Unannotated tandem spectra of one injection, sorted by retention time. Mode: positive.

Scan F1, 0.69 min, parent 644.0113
129.076 (17), 199.089 (40), 227.087 (42), 234.092 (20), 244.151 (25), 328.138 (19), 330.106 (19), 460.200 (100), 580.314 (21), 644.011 (66)

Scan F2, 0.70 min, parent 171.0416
103.025 (18), 128.023 (16), 129.033 (10), 130.040 (100), 131.047 (9), 133.028 (10), 134.036 (16), 145.052 (53), 146.037 (20), 171.040 (10)

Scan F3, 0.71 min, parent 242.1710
84.049 (54), 85.008 (20), 86.065 (27), 112.048 (30), 113.007 (23), 113.080 (58), 141.078 (96), 152.120 (48), 197.146 (62), 225.143 (100)

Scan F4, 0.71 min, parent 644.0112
199.089 (20), 227.086 (44), 234.092 (18), 244.150 (40), 328.138 (25), 330.101 (18), 442.185 (17), 460.200 (70), 580.310 (35), 644.009 (100)

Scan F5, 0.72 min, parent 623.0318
331.945 (14), 393.964 (23), 413.970 (14), 415.966 (14), 455.983 (19), 475.990 (22), 477.985 (40), 540.004 (96), 558.014 (31), 623.032 (100)

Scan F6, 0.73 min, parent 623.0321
331.945 (13), 393.964 (26), 413.971 (14), 415.966 (13), 455.983 (20), 475.991 (21), 477.985 (37), 540.004 (96), 558.015 (32), 623.031 (100)

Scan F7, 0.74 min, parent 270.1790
98.030 (21), 130.977 (16), 138.103 (7), 141.078 (8), 148.988 (12), 166.100 (7), 183.129 (68), 211.126 (100), 212.129 (7), 270.178 (15)

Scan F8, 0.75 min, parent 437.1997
70.032 (16), 110.043 (12), 136.051 (64), 137.055 (6), 155.059 (6), 156.054 (21), 203.084 (100), 204.086 (8), 207.095 (22), 212.122 (8)

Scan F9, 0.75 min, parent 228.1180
70.032 (17), 84.049 (7), 85.008 (26), 86.065 (16), 96.051 (12), 113.007 (13), 113.080 (62), 141.078 (100), 169.075 (18), 211.089 (19)

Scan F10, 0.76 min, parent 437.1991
70.031 (30), 110.043 (15), 127.061 (6), 136.051 (85), 137.054 (12), 156.053 (22), 203.084 (100), 204.087 (13), 207.095 (22), 212.122 (8)

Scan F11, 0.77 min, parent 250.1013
70.032 (9), 82.020 (12), 83.029 (9), 84.048 (18), 93.015 (9), 110.043 (100), 120.054 (9), 136.052 (8), 146.036 (21), 178.113 (31)

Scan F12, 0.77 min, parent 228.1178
70.031 (10), 85.009 (23), 86.066 (16), 96.051 (11), 110.044 (5), 113.007 (9), 113.080 (54), 141.078 (100), 169.077 (14), 211.090 (16)

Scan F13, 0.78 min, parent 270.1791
98.031 (19), 130.976 (13), 138.104 (9), 141.077 (11), 148.989 (9), 166.101 (10), 183.129 (71), 211.126 (100), 212.130 (11), 270.178 (15)

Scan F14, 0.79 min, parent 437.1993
70.032 (20), 110.044 (21), 136.051 (73), 137.054 (8), 155.059 (5), 156.054 (25), 203.085 (100), 204.087 (12), 207.095 (23), 212.122 (6)

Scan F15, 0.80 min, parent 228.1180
70.032 (8), 85.008 (25), 86.065 (13), 96.051 (13), 113.008 (9), 113.080 (52), 141.078 (100), 142.082 (6), 169.076 (19), 211.089 (17)

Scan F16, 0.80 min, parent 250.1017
70.033 (7), 84.049 (32), 86.065 (13), 110.044 (100), 111.045 (13), 120.054 (7), 146.037 (15), 156.057 (7), 166.042 (17), 178.113 (25)

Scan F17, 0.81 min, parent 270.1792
98.030 (18), 130.977 (12), 138.104 (8), 141.078 (12), 148.989 (9), 166.101 (11), 183.129 (63), 211.126 (100), 212.129 (9), 270.179 (18)

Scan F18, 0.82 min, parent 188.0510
91.023 (19), 115.027 (35), 116.032 (10), 117.031 (19), 118.038 (100), 142.041 (23), 143.049 (71), 144.056 (24), 146.036 (29), 170.039 (8)

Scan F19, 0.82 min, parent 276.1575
84.049 (27), 91.024 (69), 120.054 (100), 130.039 (22), 136.051 (19), 147.068 (14), 175.066 (86), 186.107 (32), 231.132 (42), 259.130 (91)

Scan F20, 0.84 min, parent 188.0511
91.024 (22), 115.027 (35), 116.032 (7), 117.031 (19), 118.038 (100), 142.041 (26), 143.049 (69), 144.056 (24), 146.036 (28), 170.039 (9)

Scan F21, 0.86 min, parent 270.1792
98.031 (17), 130.976 (12), 138.103 (10), 141.078 (11), 148.989 (9), 166.102 (11), 183.129 (69), 211.126 (100), 212.129 (9), 270.179 (15)

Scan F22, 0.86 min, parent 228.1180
70.032 (21), 84.050 (13), 85.008 (30), 86.065 (24), 96.051 (15), 113.008 (14), 113.080 (94), 141.078 (100), 169.075 (22), 211.090 (14)

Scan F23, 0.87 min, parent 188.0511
91.024 (21), 115.027 (41), 116.033 (7), 117.032 (16), 118.038 (100), 142.041 (26), 143.049 (75), 144.056 (23), 146.036 (29), 170.039 (10)

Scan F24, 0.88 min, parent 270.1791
98.031 (24), 130.976 (12), 138.103 (9), 141.078 (13), 148.989 (10), 166.102 (14), 183.129 (69), 211.127 (100), 212.128 (9), 270.179 (15)

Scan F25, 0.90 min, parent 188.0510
91.024 (21), 115.027 (37), 116.033 (7), 117.031 (19), 118.038 (100), 142.041 (26), 143.049 (67), 144.056 (21), 146.036 (26), 170.039 (11)

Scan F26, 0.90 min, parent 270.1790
98.030 (21), 130.977 (9), 138.104 (11), 141.078 (11), 148.989 (9), 166.101 (14), 183.130 (66), 211.126 (100), 212.130 (11), 270.179 (20)

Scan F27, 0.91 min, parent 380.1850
84.013 (8), 86.066 (16), 110.043 (90), 111.045 (8), 129.077 (8), 136.051 (13), 156.054 (100), 157.057 (11), 197.110 (15), 380.185 (23)

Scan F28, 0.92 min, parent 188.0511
91.024 (21), 115.027 (36), 116.033 (8), 117.032 (19), 118.038 (100), 142.041 (26), 143.049 (71), 144.056 (23), 146.036 (29), 170.039 (9)

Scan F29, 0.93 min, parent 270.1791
98.030 (22), 130.976 (7), 138.103 (14), 141.078 (12), 148.989 (6), 166.101 (14), 183.129 (69), 211.126 (100), 212.130 (11), 270.179 (15)

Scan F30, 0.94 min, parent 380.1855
86.065 (11), 95.030 (6), 110.043 (86), 111.047 (5), 129.076 (9), 136.050 (13), 156.054 (100), 157.058 (7), 197.109 (21), 380.186 (17)

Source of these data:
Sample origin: Staphylococcus sp.
Acquired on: impact HD
Sample: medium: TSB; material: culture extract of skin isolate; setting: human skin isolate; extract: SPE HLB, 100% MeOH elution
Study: Human Skin Microbiome Isolates
